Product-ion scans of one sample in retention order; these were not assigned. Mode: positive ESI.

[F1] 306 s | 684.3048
Small, 0-15% at m/z 175.0807,509.2733,247.0995,302.1376,123.1159,136.0789,159.1187,186.1227,231.1396,232.1473,327.1035,233.1809,191.1821,183.1507.
Large, 15-100% at m/z 151.0743,191.1046,234.0765,126.0236,205.1214,508.2684,358.2059,208.0622,370.1989,192.1129,290.1396,135.1184,248.0980,217.0829.

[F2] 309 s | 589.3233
Small, 0-15% at m/z 221.1003,271.1774,116.0701,267.1658,110.0737,120.0817,263.1407,289.1884,222.0604,380.2309,229.1499,149.0986,572.3121,361.1633,559.0230,293.2113,321.0479,218.1397,165.0938,268.1625,136.0771,156.0883,558.0016,156.0724,241.1645,225.1280,181.1357.
Large, 15-100% at m/z 220.0955.

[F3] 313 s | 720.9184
Small, 0-15% at m/z 216.1411,317.1838,120.0794,389.2103,215.0970,652.4064,171.1121,261.1625,162.0545,273.1628,427.1813,575.2988.
Large, 15-100% at m/z 215.1387,316.1863.

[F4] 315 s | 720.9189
Small, 0-15% at m/z 189.1176,395.2872,216.1399,159.0905,201.1231,207.0548,143.1212,658.8622,576.2922,181.0566,120.0837,370.1224,323.1709,324.1343,139.0831,147.1071,303.0891,248.1044,356.1530,719.3773,405.2438,200.1478,199.1015,267.0911,201.0826.
Large, 15-100% at m/z 215.1390,316.1827,377.2802.

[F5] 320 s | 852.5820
Small, 0-15% at m/z 362.2885,229.1529,344.2546.
Large, 15-100% at m/z 379.2944,361.2854,380.2975.

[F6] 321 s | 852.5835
Small, 0-15% at m/z 365.3138,362.2836,344.2559,215.1409,379.2043,359.2317,383.3260,120.0779,214.1624,366.3122.
Large, 15-100% at m/z 379.2944,361.2850,380.2989.

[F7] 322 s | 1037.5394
Small, 0-15% at m/z 491.2400,746.3689,281.2387,805.4212,207.0628,265.1481,327.1367,1035.5887,377.2180,168.0821,193.0644,281.1901,203.1044,120.0795,466.2684,411.1826,492.2485,412.3159,403.2050,120.0668,485.2523.
Large, 15-100% at m/z 379.2955,380.2945.

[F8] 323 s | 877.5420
Small, 0-15% at m/z 362.2807,177.0541,365.3185,344.2568,379.2172,293.2078.
Large, 15-100% at m/z 379.2954,361.2851,380.2964.

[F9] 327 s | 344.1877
Small, 0-15% at m/z 240.1456,238.1588,241.1450,139.0204,105.0703,107.0725,91.0525,121.0640,94.0695,240.1952,126.0143,134.0601,135.0682,139.0535,111.0246,187.1518,93.0687,212.1486,128.9962.
Large, 15-100% at m/z 239.1447,222.1854.

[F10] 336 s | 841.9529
Small, 0-15% at m/z 310.1773,215.1353,199.1810,463.2405,173.0882,328.2132,362.1870,312.1993,818.4026,464.2888,588.3381,446.2756,248.1132,334.1673,214.1439,241.1410,164.0724.
Large, 15-100% at m/z 491.2864,360.1891,378.2018,463.2901,265.1174,136.0762,361.1913,237.1221,247.1080,492.2915,379.2037.

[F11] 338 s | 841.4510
Small, 0-15% at m/z 464.2968,328.2267,655.3663,473.2672,329.2306,445.2748,216.1415,147.1091,491.1888,227.1769,249.1617,229.1176,332.1903,441.2185,507.5920.
Large, 15-100% at m/z 491.2862,378.2000,360.1912,265.1171,136.0751,463.2955,237.1225,247.1038,492.2797,361.2002,379.2054,841.4473,493.2894.

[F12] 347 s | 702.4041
Small, 0-15% at m/z 287.1797,474.2588,229.1494,199.1814,361.1755,269.1669,587.3342,279.2330,116.0724,277.2112,702.4112,446.2688.
Large, 15-100% at m/z 333.1784,334.1862.

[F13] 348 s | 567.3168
Small, 0-15% at m/z 227.0888,199.0931,340.1646,229.1524,116.0697,170.0932,151.0753.
Large, 15-100% at m/z 226.0853,198.0908.

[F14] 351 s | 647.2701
Small, 0-15% at m/z 327.1328,301.1474,137.0547,337.2275,473.3158,187.0865,285.1210,411.1540,441.1332,190.0828,286.1326,184.0686,207.1209,468.3198,443.1796,415.3206,148.0745,255.1167,258.2223,412.2132,288.1032,349.1457.
Large, 15-100% at m/z 299.1392,301.1161,300.1383,647.2725,329.1493,441.1648.

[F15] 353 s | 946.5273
Large, 15-100% at m/z 462.2361,577.3029,412.2195,569.3351,263.1367,315.1708,716.4030,525.3094,428.2543,541.3401,229.1546,570.3354,831.4727,463.2388,287.1718,603.3098,684.4025,578.3145,384.2294,604.3205,316.1702,438.2333,456.2455,551.3215,832.4713,717.4060,526.3032,718.3929.

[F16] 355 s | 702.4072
Small, 0-15% at m/z 287.1767,229.1547,474.2546,215.1367,402.2338,335.1836.
Large, 15-100% at m/z 333.1797,334.1839.

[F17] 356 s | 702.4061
Small, 0-15% at m/z 287.1761,474.2570,229.1510,446.2695.
Large, 15-100% at m/z 333.1795,334.1819.

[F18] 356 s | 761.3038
Small, 0-15% at m/z 477.1786,177.0553,136.0562,110.0695,147.0430,151.1059,120.0854,136.0766,328.1751,205.1230,176.0839,501.2809,283.2028,383.1628,560.3040,316.1931,155.0326,147.0706,300.1421,474.9881,227.1228,362.1765,243.0514.
Large, 15-100% at m/z 475.1703,184.0705,299.1421,476.1721,457.1561.

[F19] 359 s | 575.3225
Small, 0-15% at m/z 158.0945,172.1142,400.2536,300.1778,347.1805,206.0948,229.1537,124.1143,116.0725,321.1812,187.1434,211.1387,412.2563.
Large, 15-100% at m/z 271.1777,299.1734,319.1811,399.2487,272.1838.

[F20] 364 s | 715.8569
Small, 0-15% at m/z 371.2376,177.0579,298.1613,261.1582,353.2081,86.0981,634.3149,502.2616,144.1202,279.2207,177.0963,713.3989,318.1826,121.0888,227.1738,548.2333,202.1228.
Large, 15-100% at m/z 189.1223,201.1210,173.1283,120.0796,336.1879,132.1027,205.0980,314.2048,143.1161,337.2039,633.3218.

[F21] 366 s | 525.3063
Small, 0-15% at m/z 297.1575,185.0807,84.0810,126.0229,298.1571,199.1803.
Large, 15-100% at m/z 184.0752,269.1642.

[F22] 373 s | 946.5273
Large, 15-100% at m/z 263.1375,577.3012,569.3342,462.2380,716.4033,831.4636,412.2242,525.3071,315.1687,229.1534,428.2535,541.3381,717.4038,570.3394,463.2399,603.3171,578.3051,438.2399,832.4702,456.2501,116.0712,718.3834,640.3738,316.1744,287.1776,384.2292,684.3979,264.1413.

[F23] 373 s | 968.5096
Small, 0-15% at m/z 924.4919,853.4378,497.7697,263.1364,247.0763,822.6241,925.4752,297.1464,400.2863,966.4934,609.1890,583.2425,781.8578,879.4073,214.1233,541.7489,750.6581,775.4910,241.1576,575.0628,316.1245,547.2982,229.1475,201.1225,302.1624,483.3119,549.2056.
Large, 15-100% at m/z 968.5093.

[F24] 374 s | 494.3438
Small, 0-15% at m/z 334.2441,104.1086,185.0778,125.0021,85.0275,219.1526,86.0988.
Large, 15-100% at m/z 184.0732,123.0444,333.2397.

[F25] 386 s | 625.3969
Small, 0-15% at m/z 393.9707,151.0777,331.9573,558.0356,413.9737,541.0120,109.0963,351.9583,478.9922,455.9806.
Large, 15-100% at m/z 622.0283,623.0375,540.0064.

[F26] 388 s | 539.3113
Small, 0-15% at m/z 484.2459,146.9819,123.0430,347.2929,337.2714.
Large, 15-100% at m/z 483.2474,104.1075.

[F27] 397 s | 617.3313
Small, 0-15% at m/z 205.1206,152.0774,123.0432,192.1084,177.0913,443.3134,165.0884,161.1322,189.0883,149.1307,135.1152,123.1187,423.2881,137.1316,255.0955,109.1026,175.1450,147.1188,218.0869,141.0179.
Large, 15-100% at m/z 151.0754,217.0846,175.0749,191.1043,247.0959,291.0862.

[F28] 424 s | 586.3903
Small, 0-15% at m/z 201.0960,219.0628,415.2637,263.2724,147.1213,317.2770,362.2744,395.3369,396.2127,144.1108,580.2825,165.0966,202.0550,303.9573,147.0116,358.2856,181.1225,326.2058,391.2928,279.2321,383.2600,294.2177.
Large, 15-100% at m/z 123.0448,375.3248,393.3400,147.0455,317.2079,376.3215.

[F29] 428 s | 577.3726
Small, 0-15% at m/z 279.0876,466.3433,202.0591,201.0932,385.3427,163.0721,231.0630,201.0549,138.0649,192.1066,125.0909,467.3494,201.1657,137.1332,163.1462,258.1037,367.3265,175.0727,175.1518,311.2672.
Large, 15-100% at m/z 137.0590,177.0909,203.0713,161.0593,191.1053,277.0697,233.0806.

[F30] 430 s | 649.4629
Small, 0-15% at m/z 337.2441,470.3342,123.0478,338.2340,495.3549,472.3528,148.0911,279.2347,121.1027,134.0835,109.1058,198.0711,336.2305,295.1809,163.0692,301.2206,139.1132,178.1302,207.1298,257.1861.
Large, 15-100% at m/z 649.4678,335.2156.

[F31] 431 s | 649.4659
Small, 0-15% at m/z 335.2147,470.3305,189.1241,221.1331,337.2397,251.1514,282.2852,163.1360,279.2247,192.0443,130.0665,597.3314,153.0874,225.1130,338.2346,123.0478,161.1336,361.2660,257.1841,191.0794,105.0689,301.1195,440.2004.
Large, 15-100% at m/z 649.4645.

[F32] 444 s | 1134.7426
Small, 0-15% at m/z 546.3548,104.1079,524.3175,526.3831,184.0640,527.3963,908.3394,506.3595,810.6309.
Large, 15-100% at m/z 524.3696,525.3696.

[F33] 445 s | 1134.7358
Small, 0-15% at m/z 104.1075,526.3869,546.3590,547.3427,184.0609,175.1446,635.3458,185.0722,205.0805,452.0095,306.2885.
Large, 15-100% at m/z 524.3692,525.3729.

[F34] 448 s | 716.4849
Small, 0-15% at m/z 306.2427,184.0720,142.0260,129.1039,279.2310,109.1044,181.0334,554.0560,277.2228.
Large, 15-100% at m/z 306.2784,307.2836.

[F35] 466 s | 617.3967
Small, 0-15% at m/z 329.1661,206.0589,187.1499,333.2304,181.0117,337.0710,217.0277,147.1239,123.0420,393.9813,287.9330,171.1111,464.2951,128.0748,144.0959,191.1020,459.3761,197.0420,200.0273,203.1406,421.3662,163.0777,173.1355,294.1520,230.1866.
Large, 15-100% at m/z 199.0216,441.3352,165.0896.

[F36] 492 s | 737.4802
Small, 0-15% at m/z 185.0826,640.3882,640.4246,135.1169,447.3532,384.1561,599.5183,596.4383,199.0407,165.0953,351.2556,173.1112,265.1281,631.5184,174.1338,178.1044,521.3697,178.7967,331.1385,594.4212,641.4658,380.1729,331.2192,120.0850,138.9091,143.1155.
Large, 15-100% at m/z 737.4787,184.0718.

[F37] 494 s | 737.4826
Small, 0-15% at m/z 640.4305,693.4516,185.0748,596.4141,719.4713,641.4315,720.4630,183.0106,285.1225,594.4108,447.3554,125.0011,279.2364,331.1943,622.4070,641.3853,123.1233,622.0058.
Large, 15-100% at m/z 737.4820,184.0724.

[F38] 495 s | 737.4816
Small, 0-15% at m/z 184.0732,640.4329,641.4321,693.4504,594.4212,622.4153,719.4710,694.4481,720.4844,493.3619,285.1219,447.3546,694.5035,185.0774,398.1999,475.3465,595.4279,675.4445,293.1964,599.4980,476.3514,695.4700,166.0772.
Large, 15-100% at m/z 737.4818.

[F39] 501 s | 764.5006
Small, 0-15% at m/z 185.0766,186.0744.
Large, 15-100% at m/z 184.0720,764.4966.

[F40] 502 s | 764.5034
Small, 0-15% at m/z 185.0760.
Large, 15-100% at m/z 184.0727,764.5018.

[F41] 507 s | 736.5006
Small, 0-15% at m/z 407.2376,736.5029,185.0721,407.1991,734.5615,351.2460.
Large, 15-100% at m/z 184.0727.

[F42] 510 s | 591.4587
Small, 0-15% at m/z 322.2419,294.2105,294.0641,285.1608,539.3680,220.2091,119.0963.
Large, 15-100% at m/z 591.4586,293.2089,321.2419.

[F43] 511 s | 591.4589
Small, 0-15% at m/z 294.2165,322.2432,321.1954,533.2550,93.0703,109.1022,121.0985,233.1592.
Large, 15-100% at m/z 591.4603,321.2395,293.2079.

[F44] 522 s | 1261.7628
Small, 0-15% at m/z 204.0871,367.1432,186.0762.
Large, 15-100% at m/z 366.1383.

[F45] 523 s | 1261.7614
Small, 0-15% at m/z 204.0855,367.1472,186.0757.
Large, 15-100% at m/z 366.1390.

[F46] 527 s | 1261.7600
Small, 0-15% at m/z 204.0841,367.1388,186.0769.
Large, 15-100% at m/z 366.1372.

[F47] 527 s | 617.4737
Small, 0-15% at m/z 319.2248,540.0029,163.1538,177.0528,274.9335,209.1315,614.4419,221.1354,185.1393,269.9404,149.0990,203.1066,142.0786,234.1653,477.9828,327.2720,187.0783,365.1732,455.9867,177.0894,207.1372,203.1853.
Large, 15-100% at m/z 617.4689,615.4506,321.2378,415.9942.

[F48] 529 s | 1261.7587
Small, 0-15% at m/z 367.1427,186.0740.
Large, 15-100% at m/z 366.1382,204.0864.

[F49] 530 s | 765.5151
Small, 0-15% at m/z 623.4968,185.0775,624.5058,185.1308.
Large, 15-100% at m/z 184.0719,765.5156.

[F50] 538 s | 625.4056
Small, 0-15% at m/z 540.0070,477.9905,622.9811,393.9732,541.0106,558.0317,279.2308,165.0927,287.9377,331.9569,291.9289.
Large, 15-100% at m/z 622.0300,623.0324.

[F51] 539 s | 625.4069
Small, 0-15% at m/z 165.0944,393.9738,558.0227,541.0133,477.9909,415.9628.
Large, 15-100% at m/z 622.0308,623.0340,540.0045.

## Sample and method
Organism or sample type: Mus musculus
MS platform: maXis
Sample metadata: health: healthy; background: antibiotic treated (ampicillin, vancomycin, neomycin, metronidazole); method: C18 reverse phase, ESI positive, maXis Impact HD; material: caecum; treatment: gavage of Taurocholic acid; extract: methanol-water (7:3)
Data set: Antibiotic Mice All Tissue
Keywords: Antibiotics, Bile Acids, Mice tissue
